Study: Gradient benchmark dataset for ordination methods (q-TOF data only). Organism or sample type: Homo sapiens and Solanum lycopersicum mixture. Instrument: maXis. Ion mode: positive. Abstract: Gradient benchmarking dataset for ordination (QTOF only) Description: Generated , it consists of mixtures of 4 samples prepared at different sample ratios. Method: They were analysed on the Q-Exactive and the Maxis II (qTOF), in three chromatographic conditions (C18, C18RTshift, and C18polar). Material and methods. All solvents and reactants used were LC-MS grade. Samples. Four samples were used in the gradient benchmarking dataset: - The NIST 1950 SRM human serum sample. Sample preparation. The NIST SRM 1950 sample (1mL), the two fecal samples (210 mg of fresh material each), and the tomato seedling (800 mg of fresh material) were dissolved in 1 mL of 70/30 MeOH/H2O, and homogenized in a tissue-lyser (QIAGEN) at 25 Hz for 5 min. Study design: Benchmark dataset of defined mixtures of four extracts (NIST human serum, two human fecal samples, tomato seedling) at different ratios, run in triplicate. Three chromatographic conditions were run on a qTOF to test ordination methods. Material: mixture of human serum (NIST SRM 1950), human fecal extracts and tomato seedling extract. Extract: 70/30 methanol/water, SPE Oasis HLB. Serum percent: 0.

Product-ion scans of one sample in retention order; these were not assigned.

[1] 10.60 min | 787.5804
184.073/100
395.255/23
524.503/11
525.508/7
357.276/7
415.276/6
396.255/6
397.269/5
185.076/5

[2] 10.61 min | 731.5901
357.279/100
184.072/42
358.283/18
261.180/8
181.125/8
215.183/6
355.264/6
247.167/5
217.202/5
135.113/4
339.271/4
149.127/4
151.075/4

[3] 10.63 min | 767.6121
357.280/100
355.264/39
358.284/23
309.259/12
356.270/12
337.252/9
373.274/8
729.544/8
184.074/7
339.267/6
215.180/5

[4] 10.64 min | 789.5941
787.542/100
184.071/77
185.076/13
397.263/11
395.260/11
186.077/9
415.270/6
396.238/5
787.430/5
525.506/4

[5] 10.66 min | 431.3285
151.076/100
191.106/51
150.067/26
414.351/22
189.093/13
192.112/13
152.082/13
431.322/12
165.091/10
415.373/9
145.059/7
95.086/7
255.211/7
413.372/6
206.125/6
414.314/6
217.168/5
123.117/5
109.058/5
113.095/5
147.121/5
177.092/5
160.117/4

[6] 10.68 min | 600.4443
221.155/100
165.092/45
340.239/32
181.123/26
203.144/23
222.158/22
313.217/22
145.101/18
352.245/17
247.172/15
185.135/14
147.081/13
209.130/12
440.290/12
175.112/11
287.201/11
353.249/11
163.110/11
201.128/10
211.146/10
299.206/10
365.255/10
425.268/10
341.255/10
191.108/9
159.115/9
207.139/9
325.219/9

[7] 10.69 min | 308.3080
236.889/100
124.074/44
200.850/28
163.149/28

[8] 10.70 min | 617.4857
540.005/100
558.016/31
393.972/24
475.984/24
413.980/23
415.977/18
615.470/16
477.994/15
455.983/13
181.093/12
331.953/11
125.987/10
395.966/10
333.947/9
329.958/9
354.970/9
99.996/9
309.954/8
259.916/8
601.459/8
199.033/8
187.024/7
274.930/7
539.936/7
173.131/7
287.950/7
483.245/7
245.938/6

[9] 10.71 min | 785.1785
184.073/100
524.504/11
185.077/6

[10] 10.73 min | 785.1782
184.074/100
524.503/11
185.074/6
525.511/5

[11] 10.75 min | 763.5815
184.074/100
355.263/85
337.252/39
357.278/36
356.269/26
185.077/24
373.275/18
309.260/14
186.081/12
338.259/6
353.249/6
728.521/6
310.262/6
358.282/6
727.521/6
359.296/5
457.233/5
745.541/5
245.161/5
371.252/4

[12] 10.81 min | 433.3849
151.075/100
191.106/25
152.078/11
205.122/7
150.068/5
177.091/4

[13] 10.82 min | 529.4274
527.441/100
291.089/96
487.289/58
317.100/57
109.105/43
237.116/41
279.072/41
151.079/39
89.059/38
195.051/37
305.174/34
226.056/33
84.960/32
248.036/32

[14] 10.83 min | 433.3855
151.075/100
191.106/14
152.079/11
205.121/6

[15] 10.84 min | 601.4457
221.153/100
165.090/65
203.143/40
340.238/22
157.101/20
440.293/19
163.110/19
222.157/18
287.198/16
299.203/15
145.101/15
207.137/13
185.133/12
247.168/12
147.078/12
352.237/11
159.115/10
181.121/10
187.148/10
171.116/10
133.098/9
190.135/9
151.075/9
313.215/9
135.081/9
119.085/9
274.195/9
183.116/8

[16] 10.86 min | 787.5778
184.073/100
524.503/11
185.076/10
525.505/6

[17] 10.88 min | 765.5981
357.277/100
355.263/94
373.273/88
184.074/75
309.258/59
391.287/44
358.284/30
356.262/21
337.255/15
374.277/15
392.289/14
310.262/11
195.002/10
215.178/10
221.153/9
338.257/7
147.115/6
247.166/6
186.076/6
275.195/6
339.258/6
149.131/6
151.109/6
321.261/5
191.106/5
309.217/5
121.098/5
261.179/5

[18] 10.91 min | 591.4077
206.063/100
470.347/65
142.938/51
307.074/47
204.048/25
471.345/14
573.373/13
207.066/12
308.075/11
205.052/8
145.099/8
189.131/7
119.084/6
195.123/6
309.079/6
234.059/6
137.094/6
184.070/6
470.288/6
574.382/6
149.098/5
150.138/5
589.462/5
472.346/5
173.136/5
98.061/4
206.022/4
369.273/4

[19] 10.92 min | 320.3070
152.110/100
124.114/83
138.095/76
119.082/74
166.126/70
113.076/55
112.078/51
150.070/48
96.049/45
148.110/43
139.099/41
95.084/41
117.957/41
279.298/41

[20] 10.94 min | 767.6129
357.280/100
358.280/26
184.073/20
339.272/10
355.264/6
149.130/5
235.173/5
175.149/4
359.283/4

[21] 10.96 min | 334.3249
98.060/100
138.095/42
124.074/40
107.086/38
85.037/36
263.230/33
95.083/31
131.084/31

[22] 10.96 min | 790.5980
184.072/100
397.273/24
185.072/20
124.998/18
437.195/15
788.551/13
415.287/13
264.847/12
186.075/12
339.250/10
241.081/10

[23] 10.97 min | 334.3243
98.058/100
124.075/83
107.084/65
109.101/64
154.121/49
123.116/48
306.318/43
147.118/39
116.967/35
138.097/35
106.077/32
152.112/31
167.142/31

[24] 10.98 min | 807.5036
184.073/100
301.155/19
180.101/16
302.160/5
204.089/5
297.119/4
461.197/4

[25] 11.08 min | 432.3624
120.079/100
166.085/54
151.073/32
149.060/11
174.987/11
121.081/11
103.055/9
112.990/8
163.149/8
150.065/7
131.057/7
133.104/7
95.084/7
151.047/7
137.098/6
97.103/6

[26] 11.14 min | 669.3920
306.277/100
318.052/23
286.028/21
231.111/11
364.093/9
307.278/9
288.018/7
622.030/6
287.034/6
496.478/5
187.126/5
346.090/4
392.097/4

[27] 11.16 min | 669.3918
306.279/100
307.280/22
286.027/21
318.053/15
364.095/9
288.024/5
320.048/4
346.086/4

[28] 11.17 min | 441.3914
287.236/100
233.186/61
288.238/59
149.095/50
191.179/46
177.162/45
135.112/42
189.160/40
264.267/34
215.179/31
161.131/30
163.151/29
217.159/28
95.088/27
149.132/26
163.110/24
233.161/23
109.098/23
133.098/23
207.176/22
119.082/21
203.180/21
235.164/21
190.167/20
253.155/20
165.089/19
105.070/19
214.165/18

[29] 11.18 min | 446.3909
165.090/100
428.367/32
164.082/26
205.121/14
149.096/11
166.096/11
203.108/9
429.369/9
191.107/9
177.091/8
189.089/5
163.111/4

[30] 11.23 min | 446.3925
165.090/100
428.364/36
164.083/30
205.122/16
429.367/11
166.094/11
191.105/7
177.091/6
149.095/5
203.106/5

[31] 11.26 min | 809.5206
184.073/100
180.102/27
303.169/18
586.272/5
185.078/5
666.393/4

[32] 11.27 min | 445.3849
165.091/100
164.083/23
428.364/20
205.122/19
177.091/11
166.094/8
191.105/8
203.107/6
149.094/6
429.367/5
231.136/5
136.086/4

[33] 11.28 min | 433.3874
165.090/100
166.092/98
151.073/68
191.108/30
205.125/18
137.095/18
167.093/16
206.134/10
192.106/9
165.015/8
163.078/8
163.111/7
179.104/7
180.107/7
122.069/6
108.060/6
147.118/6
255.208/6
65.964/5
138.098/5
135.082/5
178.091/5

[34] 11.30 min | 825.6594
397.311/100
398.313/37
357.278/28
358.274/11
184.073/10
303.173/10
771.604/9
275.199/8
180.100/8
379.218/8
321.245/6
490.321/6
185.074/6
415.325/6
145.103/6
252.270/6
567.562/6
193.116/5
677.260/5

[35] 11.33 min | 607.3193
547.270/100
548.275/24
461.237/22
492.258/12
459.213/11
460.232/11
281.150/10
155.108/10
462.231/10
579.288/10
181.070/9
231.159/8
207.097/8
604.436/8
337.238/7
163.078/7

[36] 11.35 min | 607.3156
547.268/100
548.276/44
549.270/18
460.229/17
578.248/13
461.237/13
605.448/13
605.410/11
109.101/9
575.276/8
487.238/7
579.286/7
97.067/7
459.224/7
506.235/6
161.133/6
446.218/6
520.234/6
281.169/6
575.194/6
519.239/5
279.163/5
462.236/5
257.167/5
483.800/5
492.260/5
114.064/5
189.114/5

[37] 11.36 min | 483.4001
481.366/100
467.341/20
283.256/17
203.071/17
324.272/17
441.325/16
140.069/15
188.049/14
290.949/14
174.062/13
481.271/13

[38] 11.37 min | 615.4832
329.240/100
613.439/91
335.216/76
337.235/54
613.489/35
199.015/30
330.244/29
338.244/27
612.432/27
599.419/25
331.242/24
339.259/24
596.430/23
336.231/21
504.350/21
543.417/19
413.201/18
128.062/16
105.071/15
539.996/15
406.208/15
329.198/14

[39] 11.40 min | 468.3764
186.064/100
305.283/44
187.069/9
204.074/8
306.288/7
160.077/6
227.101/5

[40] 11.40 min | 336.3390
280.263/100
154.122/46
98.059/46
126.091/34
95.087/33
168.139/29
212.236/18
182.149/18
263.236/17
210.189/13
238.220/13
140.109/13
281.263/13
109.098/12
121.100/12
155.130/10
161.132/10
167.131/9
262.254/9
123.118/9
79.054/8
139.116/8
184.205/8
218.859/7
135.115/7
84.043/7
212.195/7
137.141/6

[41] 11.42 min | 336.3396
280.263/100
154.122/57
98.060/38
109.100/32
95.086/30
196.169/23
281.266/21
140.105/19
212.237/18
168.139/17
263.239/15
126.089/15
95.047/14
97.100/14
210.190/13
182.153/12
119.084/12
224.202/11
109.063/9
112.077/8
167.130/8
155.126/8
105.068/8
147.116/8
107.084/8
121.103/8
123.112/8
137.094/8

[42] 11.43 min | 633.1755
357.068/100
355.072/59
225.049/55
287.005/54
285.009/51
223.062/49
356.070/46
300.060/42
299.061/40
301.059/39
358.067/32
226.043/32
302.059/27
224.069/25
227.037/25
360.034/24
361.028/21
286.011/21
305.019/20
283.051/17
373.100/15
359.067/15
167.053/15
288.004/14
359.031/14
355.035/13
362.022/12
631.450/12

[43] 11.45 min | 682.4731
203.180/100
405.351/89
189.163/87
527.390/75
109.100/52
138.055/48
201.163/45
423.364/38
187.149/35
133.101/35
215.180/29
528.392/25
406.355/24
120.044/24
147.117/23
161.133/22
217.194/21
227.182/20
107.085/19
241.196/18
175.148/18
297.258/18
121.101/18
295.243/18
204.183/18
538.522/18
229.197/18
119.085/17

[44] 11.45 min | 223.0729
207.035/100
209.013/89
191.000/60
169.033/52
155.022/24
167.972/22
187.971/22
196.964/21
208.033/21
210.014/21
192.002/18
171.019/18

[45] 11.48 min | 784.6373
184.074/100
357.279/54
358.281/14
185.076/5
339.265/4

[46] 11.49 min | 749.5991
357.280/100
184.072/13
358.285/12
321.265/12
243.209/10
221.160/10
339.264/9
135.117/8
247.171/6
222.156/6
357.227/5
225.152/5
289.218/5
201.162/5
165.094/5
261.188/5
336.269/5
215.180/5
429.199/5

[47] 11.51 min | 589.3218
301.155/100
302.158/23
288.147/15
299.139/7
273.158/5

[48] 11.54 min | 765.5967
357.280/100
355.262/35
358.284/18
373.275/15
184.074/14
339.268/10
337.252/9
356.270/6
221.154/5

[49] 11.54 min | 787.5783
184.073/100
185.076/9

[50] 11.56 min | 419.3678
177.090/100
137.059/50
150.069/17
163.076/13
191.105/12
178.096/12
121.063/11
138.064/8
175.076/8
151.072/7
203.107/5
95.086/4

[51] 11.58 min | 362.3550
123.079/100
154.120/41
179.142/34
149.131/34
137.094/31
121.101/29
307.228/25
135.081/25
306.274/23
168.143/23
107.083/22
119.083/21
147.114/21
163.110/18
133.104/18
135.114/18
152.116/18
289.254/17
222.230/16
331.261/14
140.110/14
173.123/14
303.162/14
109.064/14
95.048/13
164.119/13
193.080/13
